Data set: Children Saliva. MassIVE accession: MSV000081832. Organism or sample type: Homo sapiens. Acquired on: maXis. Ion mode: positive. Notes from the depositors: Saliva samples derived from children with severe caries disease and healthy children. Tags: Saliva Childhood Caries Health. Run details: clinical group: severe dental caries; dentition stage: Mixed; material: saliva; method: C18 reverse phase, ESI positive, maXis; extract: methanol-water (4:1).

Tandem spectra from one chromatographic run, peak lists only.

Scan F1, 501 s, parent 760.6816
[184.074:47],[195.138:430],[196.139:51],[255.160:418],[256.160:71],
[321.314:45],[338.342:596],[339.342:143],[423.347:1000],[424.351:274],
[433.300:89],[601.484:225],[602.490:48],[677.494:45],[745.587:53],
[760.684:102]

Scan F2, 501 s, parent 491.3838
[149.021:338],[153.001:396],[193.158:320],[211.141:364],[230.202:371],
[247.213:334],[255.161:371],[266.060:422],[321.127:746],[377.186:611],
[377.214:334],[378.188:466],[433.318:327],[434.249:324],[470.282:444],
[471.292:469],[475.412:334],[489.313:1000]

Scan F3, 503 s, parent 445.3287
[94.038:72],[107.086:65],[135.114:101],[201.080:57],[203.063:73],
[215.187:67],[263.162:63],[299.046:52],[300.012:83],[313.272:52],
[321.356:70],[341.029:71],[347.076:71],[347.311:59],[443.311:74],
[443.352:136],[443.381:88],[445.325:1000]

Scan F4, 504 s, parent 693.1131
[101.070:359],[114.093:477],[129.095:364],[197.114:332],[208.106:359],
[210.020:441],[242.967:446],[266.148:345],[299.163:368],[332.301:423],
[419.329:314],[453.282:323],[488.331:473],[593.367:341],[671.632:486],
[690.545:309],[691.186:591],[693.117:1000]

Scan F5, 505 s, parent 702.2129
[223.065:439],[266.999:319],[281.050:321],[285.010:178],[297.082:235],
[299.063:278],[341.016:160],[355.069:757],[356.071:318],[357.066:122],
[359.029:171],[371.102:1000],[372.103:364],[373.098:221],[429.089:359],
[430.088:157],[445.120:483],[446.126:285]

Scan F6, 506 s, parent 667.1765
[207.038:96],[221.084:134],[225.042:170],[239.095:158],[266.997:242],
[281.052:157],[285.006:108],[295.105:133],[299.062:98],[324.980:97],
[341.019:333],[355.072:497],[359.026:182],[360.025:130],[429.086:1000],
[430.089:523],[431.083:258],[643.574:95]

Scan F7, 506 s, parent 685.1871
[223.064:516],[267.001:325],[281.051:181],[297.080:333],[299.063:334],
[341.018:381],[355.073:888],[356.068:331],[359.031:202],[371.102:1000],
[372.105:302],[373.104:254],[429.091:596],[430.088:316],[431.088:221],
[445.115:581],[446.123:333],[447.123:194]

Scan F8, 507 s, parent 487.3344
[111.117:368],[136.080:372],[157.019:375],[221.229:340],[263.087:302],
[277.142:375],[319.151:702],[333.179:277],[375.207:340],[376.207:417],
[431.265:463],[432.269:520],[433.229:1000],[435.229:281],[453.404:593],
[472.259:330],[485.407:597],[487.339:933]

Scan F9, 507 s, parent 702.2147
[207.036:145],[223.066:151],[239.003:235],[266.999:307],[281.051:404],
[285.005:295],[297.082:268],[299.066:313],[341.019:334],[355.070:498],
[356.070:285],[371.102:1000],[372.099:638],[373.102:179],[430.093:247],
[445.123:606],[446.126:195],[448.112:144]

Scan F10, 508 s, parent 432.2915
[85.065:52],[137.135:43],[141.091:49],[167.076:67],[178.964:42],
[179.000:74],[181.000:47],[215.000:46],[218.137:62],[219.044:49],
[231.002:45],[249.077:82],[264.122:49],[265.085:53],[399.115:54],
[401.131:46],[430.374:83],[432.291:1000]

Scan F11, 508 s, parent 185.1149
[98.933:92],[119.088:110],[125.073:150],[127.092:108],[129.970:126],
[142.987:48],[143.962:140],[163.114:168],[185.118:1000]

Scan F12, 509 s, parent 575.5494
[81.070:48],[123.120:70],[168.102:39],[194.996:62],[265.103:54],
[292.091:41],[311.146:37],[313.140:37],[434.393:38],[500.445:59],
[501.442:76],[502.455:172],[558.453:64],[559.338:37],[573.395:46],
[573.440:52],[573.532:535],[575.551:1000]
